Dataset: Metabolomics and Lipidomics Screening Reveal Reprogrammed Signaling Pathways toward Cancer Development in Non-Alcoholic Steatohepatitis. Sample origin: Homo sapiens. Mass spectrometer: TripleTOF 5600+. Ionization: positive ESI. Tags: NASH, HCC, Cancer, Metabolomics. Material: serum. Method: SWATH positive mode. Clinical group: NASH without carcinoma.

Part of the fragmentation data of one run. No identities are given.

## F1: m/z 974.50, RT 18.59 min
strong (>30%): 508.381 546.332 547.338 548.324
medium (5-30%): 397.157 510.353 530.359 960.466 962.491 964.487

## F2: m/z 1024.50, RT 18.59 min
strong (>30%): 381.183 397.153 546.336 548.332 1015.739 1016.753 1017.753
medium (5-30%): 508.383 547.331 1018.745

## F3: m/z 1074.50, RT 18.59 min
strong (>30%): 546.335 548.317 1053.698 1055.690
medium (5-30%): 397.155 547.339 739.371 1054.701 1056.673 1057.714

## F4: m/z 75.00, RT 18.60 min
strong (>30%): 59.050
medium (5-30%): 53.002 53.040 60.048 61.030 65.040 69.044
weak (<5%): 51.021 55.056 60.081

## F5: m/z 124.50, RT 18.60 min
strong (>30%): 58.065 59.049 65.038 77.039 91.053 118.085
medium (5-30%): 59.072 73.065 115.055 121.027

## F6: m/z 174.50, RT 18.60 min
strong (>30%): 91.054 131.088 135.043 149.023 158.155
medium (5-30%): 105.069 115.055 129.070 152.061 161.097

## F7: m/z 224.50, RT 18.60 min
strong (>30%): 119.087 129.068 131.084 149.024 159.065 205.161 219.175 220.180
medium (5-30%): 133.101 145.104

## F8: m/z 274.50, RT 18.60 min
strong (>30%): 149.024
medium (5-30%): 129.069 131.085 141.069 145.100 150.026 159.080 169.100 183.118 267.212

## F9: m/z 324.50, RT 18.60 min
strong (>30%): 105.068 117.069 119.084 129.068 131.084 145.100 201.128 285.220 303.229 304.234

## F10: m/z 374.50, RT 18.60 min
strong (>30%): 85.029 163.076 359.198 360.203
medium (5-30%): 149.025 303.231 335.283 341.273 361.200 365.207

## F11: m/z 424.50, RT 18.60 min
strong (>30%): 400.343 401.348
medium (5-30%): 85.029 341.267 402.348 410.301
weak (<5%): 112.895 365.205 381.180 417.266

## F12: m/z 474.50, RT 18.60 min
strong (>30%): 292.302 464.316 465.319
medium (5-30%): 184.074 293.302 310.312 311.315 446.307 447.305 466.329

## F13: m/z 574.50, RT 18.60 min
strong (>30%): 508.375 512.416 527.254 550.362 553.314 554.317 556.435 560.305 563.207 570.347

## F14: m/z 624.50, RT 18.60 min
strong (>30%): 355.069 546.328 556.441 605.458 606.451 607.228 610.186 611.175 620.436 621.428

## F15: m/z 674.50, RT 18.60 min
strong (>30%): 343.225 365.208 381.181 600.464 651.251 664.467
medium (5-30%): 359.200 546.332 652.256 665.464

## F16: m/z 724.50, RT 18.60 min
strong (>30%): 184.075 381.183 397.157 703.575
medium (5-30%): 382.187 383.181 398.162 399.157 704.582 708.487

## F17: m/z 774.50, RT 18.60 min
strong (>30%): 184.073 397.155 752.505 755.343 756.553 760.582 761.582
medium (5-30%): 464.309 546.331 758.573

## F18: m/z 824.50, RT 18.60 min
strong (>30%): 184.072 530.359 546.325 806.571 807.571 810.600
medium (5-30%): 808.573 811.606 820.534 822.541

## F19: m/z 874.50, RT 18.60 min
strong (>30%): 530.357 546.332 547.332
medium (5-30%): 487.253 531.360 532.339 540.220 548.317 549.314 872.589

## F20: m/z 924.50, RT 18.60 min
strong (>30%): 546.334 547.333 548.318 904.526
medium (5-30%): 464.311 487.270 586.329 905.519 906.508 907.709

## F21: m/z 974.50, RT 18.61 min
strong (>30%): 508.376 546.336 547.338
medium (5-30%): 397.155 530.362 548.321 958.381 960.458 962.480 964.473

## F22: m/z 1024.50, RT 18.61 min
strong (>30%): 546.333 547.336 548.323 1015.742 1017.729
medium (5-30%): 397.154 540.230 1003.514 1012.654 1016.745

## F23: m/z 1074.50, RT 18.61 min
strong (>30%): 546.329 548.313 1053.696 1054.700 1055.696 1056.688
medium (5-30%): 547.339 586.328 741.529 1052.645

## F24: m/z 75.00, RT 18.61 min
strong (>30%): 59.049 61.034
medium (5-30%): 51.022 53.002 53.037 60.051 69.044 72.081
weak (<5%): 58.029 65.038

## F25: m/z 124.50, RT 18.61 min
strong (>30%): 58.066 59.050 91.055 118.088
medium (5-30%): 59.073 65.039 73.066 107.080 121.030 122.099

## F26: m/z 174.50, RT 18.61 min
strong (>30%): 105.070 149.025 158.155
medium (5-30%): 119.085 130.066 131.088 135.044 135.099 141.069 172.112

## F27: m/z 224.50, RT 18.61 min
strong (>30%): 93.069 119.084 149.023 205.157 219.178
medium (5-30%): 91.055 105.070 131.085 189.165 220.179

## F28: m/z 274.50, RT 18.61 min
strong (>30%): 149.023
medium (5-30%): 129.068 131.085 150.026 205.085 256.300 267.209
weak (<5%): 57.070 159.079 270.316

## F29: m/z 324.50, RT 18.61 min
strong (>30%): 117.069 119.085 129.069 131.084 145.100 183.116 267.211 285.221 303.230 304.235

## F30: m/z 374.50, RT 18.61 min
strong (>30%): 163.075 359.197 360.201
medium (5-30%): 85.029 105.034 149.023 164.077 341.271 361.195 362.203

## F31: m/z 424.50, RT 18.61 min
strong (>30%): 400.344 401.350
medium (5-30%): 85.029 341.272 402.353 410.303
weak (<5%): 381.185 397.313 401.174

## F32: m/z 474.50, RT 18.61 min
strong (>30%): 292.303 464.316 465.319
medium (5-30%): 184.074 293.305 310.313 311.316 443.255 446.304 466.327

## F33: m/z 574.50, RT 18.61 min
strong (>30%): 508.374 512.415 527.247 550.372 553.312 554.322 559.384 560.310 563.203 570.351

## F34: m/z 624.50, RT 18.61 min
strong (>30%): 546.335 556.439 605.455 606.453 607.229 610.180 611.183 612.179 620.432 621.418

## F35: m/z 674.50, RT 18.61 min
strong (>30%): 343.226 365.209 381.184 600.466 651.260 664.470
medium (5-30%): 359.201 397.154 546.334 665.410

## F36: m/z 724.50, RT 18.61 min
strong (>30%): 381.181 397.155 703.575
medium (5-30%): 184.074 382.184 383.180 398.158 399.154 644.493 704.576

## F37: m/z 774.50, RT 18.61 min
strong (>30%): 184.073 397.150 464.312 688.513 752.511 755.342 756.553 760.583 761.590
medium (5-30%): 546.333

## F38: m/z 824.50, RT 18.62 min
strong (>30%): 530.359 806.572 807.576
medium (5-30%): 184.073 531.363 546.332 732.551 808.572 810.595 811.600

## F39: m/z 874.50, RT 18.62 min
strong (>30%): 530.364 546.335 547.339
medium (5-30%): 531.364 532.348 540.228 544.324 548.326 549.323 871.390

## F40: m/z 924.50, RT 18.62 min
strong (>30%): 546.335 547.337 904.525
medium (5-30%): 464.313 548.321 586.330 587.336 905.516 906.510 916.435

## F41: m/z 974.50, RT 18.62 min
strong (>30%): 508.373 546.335
medium (5-30%): 397.151 510.366 530.358 547.335 548.320 956.354 962.487 971.660

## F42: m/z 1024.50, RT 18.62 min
strong (>30%): 397.154 546.333 548.319 1015.747 1017.736
medium (5-30%): 381.181 508.375 547.334 1005.457 1016.754

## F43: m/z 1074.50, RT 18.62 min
strong (>30%): 546.332 547.338 548.313 1053.693 1054.693 1055.699 1056.686
medium (5-30%): 586.329 1057.677 1071.622

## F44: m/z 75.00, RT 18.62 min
strong (>30%): 59.048
medium (5-30%): 53.001 60.049 60.080 61.028 69.043
weak (<5%): 53.038 58.062 72.080

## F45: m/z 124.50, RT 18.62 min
strong (>30%): 58.066 59.074 65.040 91.057 118.087
medium (5-30%): 59.050 115.056 117.064 119.088 121.029

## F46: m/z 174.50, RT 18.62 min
strong (>30%): 105.069 135.043 149.024 158.154
medium (5-30%): 91.055 105.035 117.069 131.087 158.097 161.096

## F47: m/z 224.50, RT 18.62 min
strong (>30%): 149.021 159.067 189.162 205.159
medium (5-30%): 91.054 93.069 129.067 131.083 145.100 158.031

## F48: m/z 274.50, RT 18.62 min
strong (>30%): 149.023
medium (5-30%): 129.070 131.085 150.025 169.099 183.115 205.084 256.298 267.210 270.315

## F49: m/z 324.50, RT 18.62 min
strong (>30%): 105.071 117.071 119.087 129.071 131.087 145.103 201.131 285.224 303.234 304.239

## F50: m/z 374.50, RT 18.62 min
strong (>30%): 163.077 359.201 360.205
medium (5-30%): 85.030 105.035 149.025 164.081 341.271 354.338 361.199

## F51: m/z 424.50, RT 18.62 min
strong (>30%): 400.341 401.346
medium (5-30%): 85.028 341.267 402.347 410.299
weak (<5%): 112.896 342.269 381.183 415.317

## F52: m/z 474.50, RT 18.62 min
strong (>30%): 464.313 465.317
medium (5-30%): 292.301 293.303 310.311 341.016 397.153 446.302 447.301 466.322

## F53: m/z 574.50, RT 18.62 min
strong (>30%): 104.109 512.419 527.256 550.381 553.318 554.315 556.447 560.317 563.208 570.352

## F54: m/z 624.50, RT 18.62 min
strong (>30%): 546.336 556.443 605.458 606.467 607.232 610.186 611.187 612.185 620.439
medium (5-30%): 621.439

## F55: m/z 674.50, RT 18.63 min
strong (>30%): 343.227 365.208 381.182 600.471 651.257 664.467
medium (5-30%): 359.199 397.155 546.329 665.456

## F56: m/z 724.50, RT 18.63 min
strong (>30%): 184.073 381.180 397.155 703.578
medium (5-30%): 382.184 383.181 398.159 399.153 704.583 708.486

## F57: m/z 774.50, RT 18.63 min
strong (>30%): 184.073 397.154 755.350 756.552 760.582 761.587
medium (5-30%): 464.313 546.335 688.520 758.565

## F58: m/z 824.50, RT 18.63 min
strong (>30%): 184.075 530.362 806.574 807.579 810.593
medium (5-30%): 397.157 531.366 546.339 808.577 820.541

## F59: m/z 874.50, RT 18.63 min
strong (>30%): 530.359 546.336
medium (5-30%): 531.360 532.356 540.226 547.343 548.324 549.318 871.388 872.566

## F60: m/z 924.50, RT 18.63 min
strong (>30%): 546.336 547.336 548.323 904.527
medium (5-30%): 464.317 487.263 586.334 905.536 906.513 907.520

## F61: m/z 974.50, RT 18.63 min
strong (>30%): 508.374 546.329 547.333 548.318 962.482
medium (5-30%): 397.155 509.376 510.357 540.225 959.448

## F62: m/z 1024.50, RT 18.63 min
strong (>30%): 397.157 546.333 547.338 1015.752 1016.759 1017.733
medium (5-30%): 548.326 586.326 1009.548 1018.725

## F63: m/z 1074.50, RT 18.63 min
strong (>30%): 546.332 547.337 548.308 1053.699 1054.710 1055.702
medium (5-30%): 739.367 1051.665 1054.660 1056.714

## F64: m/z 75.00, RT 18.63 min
strong (>30%): 59.050
medium (5-30%): 53.004 55.054 60.051 60.081 61.038 69.045 70.066
weak (<5%): 53.039 56.050

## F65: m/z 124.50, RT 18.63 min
strong (>30%): 58.065 59.049 118.086
medium (5-30%): 59.071 65.039 73.064 77.038 79.054 91.053 121.028

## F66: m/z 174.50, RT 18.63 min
strong (>30%): 77.038 105.031 149.024 158.153
medium (5-30%): 91.052 105.070 131.082 135.043 157.095 170.096

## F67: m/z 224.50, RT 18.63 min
strong (>30%): 133.100 145.100 149.022 159.064 175.147 205.157 217.106 219.172 220.177
medium (5-30%): 91.054

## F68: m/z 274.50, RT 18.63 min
strong (>30%): 149.024
medium (5-30%): 129.070 131.084 150.027 205.084 256.297 267.211 270.318
weak (<5%): 121.030 201.048

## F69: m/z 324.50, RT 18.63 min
strong (>30%): 119.087 131.087 145.103 285.225 303.234 304.240
medium (5-30%): 91.056 105.071 157.103 267.214

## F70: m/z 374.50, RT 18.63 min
strong (>30%): 163.076 359.199 360.203
medium (5-30%): 85.029 105.035 149.024 164.080 341.268 354.338 361.200

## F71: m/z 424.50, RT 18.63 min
strong (>30%): 400.341 401.345
medium (5-30%): 85.028 341.267 381.179 402.348 410.300
weak (<5%): 112.894 408.288

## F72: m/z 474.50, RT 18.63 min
strong (>30%): 292.299 464.313 465.316
medium (5-30%): 184.073 293.304 310.310 311.311 443.254 446.302 466.321

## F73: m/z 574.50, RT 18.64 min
strong (>30%): 512.422 527.255 550.381 553.319 554.333 555.315 556.437 560.317 563.207 570.355

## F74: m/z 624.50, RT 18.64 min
strong (>30%): 355.072 546.333 556.443 605.459 606.461 607.227 610.182 611.184 612.184 620.439

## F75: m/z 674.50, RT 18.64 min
strong (>30%): 343.224 359.199 365.207 381.180 600.466 651.255 664.459
medium (5-30%): 397.156 546.334 665.458

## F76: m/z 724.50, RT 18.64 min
strong (>30%): 184.074 381.182 397.155 398.157 703.576
medium (5-30%): 382.183 383.180 399.152 644.495 704.579

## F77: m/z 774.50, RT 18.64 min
strong (>30%): 184.075 397.156 688.511 755.349 756.561 758.571 760.588 761.590
medium (5-30%): 464.318 546.340

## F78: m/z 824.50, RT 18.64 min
strong (>30%): 184.075 530.359 806.576 807.566 810.604
medium (5-30%): 397.155 546.332 808.577 811.615 822.540

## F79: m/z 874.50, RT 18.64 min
strong (>30%): 530.360 546.331
medium (5-30%): 531.359 532.341 540.227 544.312 547.336 548.323 549.323 871.379

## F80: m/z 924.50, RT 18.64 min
strong (>30%): 546.332 547.335 904.509
medium (5-30%): 464.312 487.255 548.321 586.324 905.519 906.510 907.720

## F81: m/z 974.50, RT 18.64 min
strong (>30%): 508.374 546.332
medium (5-30%): 397.153 509.378 530.359 540.226 547.337 548.316 959.431 962.630

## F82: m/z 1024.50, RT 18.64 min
strong (>30%): 381.180 397.157 546.331 547.337 701.415 717.393
medium (5-30%): 398.160 548.320 1015.752 1017.722

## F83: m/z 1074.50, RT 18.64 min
strong (>30%): 546.333 548.318 1053.692 1054.714 1055.699
medium (5-30%): 547.336 1051.641 1056.713 1057.692 1058.671

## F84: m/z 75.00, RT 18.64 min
strong (>30%): 59.050
medium (5-30%): 53.002 53.037 56.049 60.047 60.082 61.030 69.045
weak (<5%): 55.055 65.039

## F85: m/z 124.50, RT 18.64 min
strong (>30%): 58.066 59.050 65.040 91.055 118.087
medium (5-30%): 59.072 73.066 77.039 115.055 121.030

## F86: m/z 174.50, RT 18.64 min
strong (>30%): 77.038 91.053 105.032 105.066 115.054 131.087 133.066 135.043 149.022 158.155

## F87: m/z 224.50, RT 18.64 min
strong (>30%): 133.102 149.023 159.065 205.160
medium (5-30%): 91.055 119.087 189.166 206.163 217.110 220.182

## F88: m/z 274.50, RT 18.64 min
strong (>30%): 149.024
medium (5-30%): 129.070 131.085 150.027 183.118 205.088 256.301 267.210 270.315
weak (<5%): 201.048

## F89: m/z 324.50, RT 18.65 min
strong (>30%): 119.087 131.087 145.102 285.223 303.233 304.238
medium (5-30%): 105.070 117.071 129.071 157.103

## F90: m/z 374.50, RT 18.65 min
strong (>30%): 163.076 359.199 360.204
medium (5-30%): 85.028 105.033 149.024 164.079 341.266 354.339 361.202

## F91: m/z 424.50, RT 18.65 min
strong (>30%): 400.342 401.342
medium (5-30%): 85.028 341.268 381.179 402.349 410.301
weak (<5%): 411.305 415.315 421.237

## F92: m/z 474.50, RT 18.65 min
strong (>30%): 292.303 464.316 465.320
medium (5-30%): 184.075 293.304 310.315 341.018 445.123 446.305 466.326

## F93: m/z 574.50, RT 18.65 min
strong (>30%): 508.374 512.411 527.253 550.378 553.313 554.311 556.437 560.306 563.208 570.347

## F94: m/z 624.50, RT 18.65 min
strong (>30%): 355.070 546.331 556.435 605.455 606.461 610.181 611.182 612.177 620.435 621.437

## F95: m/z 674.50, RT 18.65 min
strong (>30%): 343.223 359.198 365.207 381.180 600.467 664.458
medium (5-30%): 303.233 344.226 601.462 651.256

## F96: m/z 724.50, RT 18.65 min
strong (>30%): 184.074 381.182 397.155 398.161 399.155 703.579
medium (5-30%): 382.185 383.177 644.496 704.584

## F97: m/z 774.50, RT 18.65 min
strong (>30%): 184.075 397.153 755.345 756.557 758.573 760.592 761.588
medium (5-30%): 464.315 546.330 688.520

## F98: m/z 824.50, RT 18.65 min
strong (>30%): 184.075 530.361 546.331 806.575 807.579 810.604
medium (5-30%): 531.365 732.548 808.577 822.543

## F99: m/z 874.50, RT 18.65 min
strong (>30%): 530.357 546.332 547.331
medium (5-30%): 531.357 532.336 540.221 544.320 548.321 549.319 872.571

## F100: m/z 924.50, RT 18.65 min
strong (>30%): 546.331 547.334 904.520
medium (5-30%): 397.152 548.319 549.333 586.327 587.331 905.527 906.522
